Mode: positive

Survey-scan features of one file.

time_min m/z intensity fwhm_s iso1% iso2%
4.93 851.246 5.0e1 4 - -
4.93 141.959 2.9e1 26 - -
4.94 207.066 8.5e1 4 - -
4.95 389.138 9.0e1 2 - -
4.95 607.164 2.5e1 6 - -
4.96 515.151 6.7e1 3 - -
4.96 567.164 1.0e2 2 - -
4.97 130.965 5.2e1 6 - -
4.97 314.278 4.8e1 4 - -
4.97 355.118 4.5e1 4 - -
4.97 495.131 2.8e1 3 - -
4.98 845.169 7.7e1 3 35 -
4.98 182.188 7.7e1 3 - -
4.98 130.967 4.9e1 17 - -
4.99 976.303 4.8e1 4 - -
4.99 977.289 2.9e1 4 - -
4.99 992.280 2.7e1 2 - -
5.01 671.188 7.2e1 4 39 -
5.01 946.296 5.2e1 2 - -
5.02 515.184 7.5e1 2 - -
5.02 569.808 6.3e1 3 - -
5.02 510.226 5.3e1 3 - -
5.02 534.202 2.6e1 4 - -
5.03 565.143 6.4e1 5 37 -
5.04 371.204 6.4e1 3 - -
5.04 493.132 4.7e1 4 - -
5.04 547.134 2.6e1 3 - -
5.07 594.256 5.8e1 5 - -
5.07 341.136 2.1e1 2 - -
5.07 831.195 3.5e1 4 49 -
5.08 113.963 5.3e1 15 - -
5.10 347.072 6.0e1 3 - -
5.10 599.132 4.5e1 4 - -
5.11 425.200 4.8e1 2 - -
5.11 271.080 2.2e1 4 - -
5.12 307.101 8.7e1 4 - -
5.12 442.223 7.3e1 3 - -
5.12 463.145 5.0e1 4 - -
5.12 470.251 4.9e1 2 - -
5.12 351.068 3.1e1 3 - -
5.14 597.167 2.4e1 2 - -
5.15 191.143 6.8e1 3 - -
5.16 186.955 2.9e1 9 - -
5.18 799.159 8.5e1 4 - -
5.18 336.186 6.1e1 4 - -
5.18 800.174 4.9e1 3 - -
5.19 111.983 2.2e1 7 - -
5.20 477.274 3.5e1 3 - -
5.20 141.959 3.4e1 10 - -
5.21 503.184 2.7e1 4 - -
5.22 130.964 4.8e1 2 - -
5.22 655.180 4.3e1 6 - -
5.23 550.236 7.5e1 8 - -
5.23 786.202 4.2e1 4 66 -
5.23 209.151 2.8e1 3 - -
5.23 801.224 6.0e1 3 - -
5.23 761.256 2.5e1 3 - -
5.23 264.972 2.1e1 3 - -
5.24 263.973 4.6e1 2 - -
5.24 105.032 4.1e1 3 - -
5.24 401.149 3.5e1 6 - -
5.24 123.045 3.1e1 3 - -
5.25 130.968 4.7e1 6 - -
5.26 891.177 7.9e1 4 48 -
5.26 858.160 4.4e1 3 - -
5.27 876.178 2.3e1 4 - -
5.27 163.040 2.2e1 4 - -
5.28 141.956 2.1e1 5 - -
5.29 588.070 7.7e1 3 - -
5.29 1352.326 3.7e1 3 - -
5.29 590.080 2.6e1 3 - -
5.29 787.206 2.0e1 4 - -
5.29 1530.297 7.9e1 3 - -
5.29 1477.378 4.8e1 3 - -
5.29 1970.506 4.4e1 3 - -
5.29 493.659 4.3e1 3 - -
5.29 999.223 2.7e1 3 - -
5.30 757.186 9.8e1 3 41 -
5.30 1007.240 7.6e1 3 - -
5.30 525.118 6.8e1 4 - -
5.30 495.756 6.4e1 4 - -
5.30 588.080 5.5e1 5 - -
5.31 522.243 9.1e1 5 - -
5.33 1009.166 5.2e1 4 - -
5.33 925.237 5.0e1 3 - -
5.34 301.069 4.8e1 3 - -
5.34 565.148 2.2e1 7 - -
5.35 801.215 4.5e1 4 - -
5.36 195.137 6.8e1 3 - -
5.36 393.186 5.0e1 3 - -
5.36 149.131 3.5e1 3 - -
5.36 133.101 2.9e1 2 - -
5.39 495.143 4.0e1 3 - -
5.40 836.252 3.5e1 5 - -
5.40 837.275 3.1e1 3 - -
5.40 835.261 8.2e1 2 - -
5.40 491.205 3.4e1 4 - -
5.41 520.224 5.6e1 9 - -
5.41 365.191 3.4e1 3 - -
5.42 449.103 2.4e1 3 - -
5.43 721.057 7.7e1 4 - -
5.43 303.082 2.7e1 3 - -
5.44 684.185 5.7e1 2 - -
5.46 492.125 2.3e1 5 - -
5.47 491.112 9.0e1 3 - -
5.47 681.170 3.9e1 4 - -
5.48 509.139 3.3e1 3 - -
5.49 175.148 4.4e1 2 - -
5.49 186.955 3.5e1 13 - -
5.50 744.211 7.6e1 4 - -
5.50 805.249 3.5e1 4 - -
5.51 141.958 3.2e1 13 - -
5.53 671.188 8.9e1 3 - -
5.54 711.189 9.8e1 4 31 -
5.54 759.202 7.7e1 3 46 18
5.54 754.245 5.1e1 4 - -
5.55 609.275 2.3e1 3 - -
5.56 835.259 9.2e1 3 - -
5.57 751.067 5.5e1 3 - -
5.59 595.291 7.3e1 3 - -
5.59 635.287 5.5e1 4 50 -
5.62 743.225 2.1e1 4 - -
5.66 653.172 3.4e1 4 - -
5.66 563.283 3.0e1 4 - -
5.67 771.236 6.8e1 3 - -
5.70 859.191 4.2e1 4 34 22
5.72 515.249 6.0e1 3 - -
5.72 712.183 3.7e1 4 - -
5.72 671.190 3.3e1 3 - -
5.72 186.955 3.0e1 3 - -
5.73 711.190 6.7e1 4 - -
5.78 186.957 3.1e1 6 - -
5.80 579.134 7.4e1 4 - -
5.80 271.188 4.7e1 4 - -
5.80 635.282 4.7e1 2 - -
5.83 141.956 3.2e1 6 - -
5.83 897.102 5.7e1 4 - -
5.86 141.960 4.0e1 23 - -
5.89 329.979 5.4e1 3 - -
5.89 775.205 4.3e1 4 - -
5.90 237.957 5.5e1 4 - -
5.90 139.036 4.9e1 4 - -
5.90 121.027 3.2e1 3 - -
5.91 461.201 2.3e1 3 - -
5.94 1465.413 5.2e1 4 - -
5.94 527.140 2.9e1 4 - -
5.95 659.187 3.3e1 3 - -
5.97 745.201 4.9e1 3 - -
5.98 687.183 6.4e1 4 46 -
5.98 742.184 2.1e1 4 - -
5.99 130.966 5.9e1 61 - -
5.99 685.169 5.7e1 3 - -
5.99 741.192 3.5e1 5 - -
6.01 141.959 3.1e1 13 - -
6.03 503.251 5.5e1 4 - -
6.05 807.351 3.6e1 4 - -
6.05 469.105 6.9e1 4 - -
6.05 353.085 2.3e1 4 - -
6.06 775.201 8.8e1 4 48 -
6.09 331.079 4.8e1 4 - -
6.10 527.151 4.5e1 4 39 -
6.11 671.187 4.8e1 4 - -
6.12 186.955 3.6e1 7 - -
6.12 711.181 3.1e1 5 - -
6.13 629.129 4.9e1 5 52 -
6.13 169.978 2.2e1 6 - -
6.14 690.199 7.2e1 5 - -
6.14 1704.720 2.4e1 3 - -
6.15 817.229 2.0e1 3 - -
6.16 111.982 2.1e1 3 - -
6.16 186.959 3.7e1 9 - -
6.23 659.190 5.4e1 4 - -
6.23 660.204 2.5e1 3 - -
6.23 285.220 2.4e1 3 - -
6.24 128.951 4.8e1 17 - -
6.27 316.158 5.0e1 2 - -
6.28 521.262 2.6e1 4 - -
6.28 115.964 2.2e1 3 - -
6.29 186.953 3.3e1 8 - -
6.32 161.131 6.5e1 3 - -
6.32 422.265 3.1e1 3 - -
6.32 433.132 2.8e1 3 - -
6.33 197.155 4.2e1 4 - -
6.33 715.286 3.6e1 2 - -
6.33 413.138 3.3e1 3 - -
6.33 481.311 1.0e2 3 35 -
6.33 437.280 2.1e1 2 - -
6.35 669.175 4.2e1 4 39 -
6.35 141.959 3.1e1 6 - -
6.36 515.114 4.2e1 4 - -
6.38 478.147 9.1e1 3 - -
6.38 442.262 8.5e1 4 - -
6.40 521.265 2.4e1 2 - -
6.41 547.285 8.8e1 3 - -
6.41 281.224 5.0e1 2 - -
6.41 605.280 4.1e1 3 - -
6.41 111.985 2.2e1 19 - -
6.44 141.959 3.9e1 15 - -
6.44 253.140 3.1e1 3 - -
6.44 177.127 2.3e1 3 - -
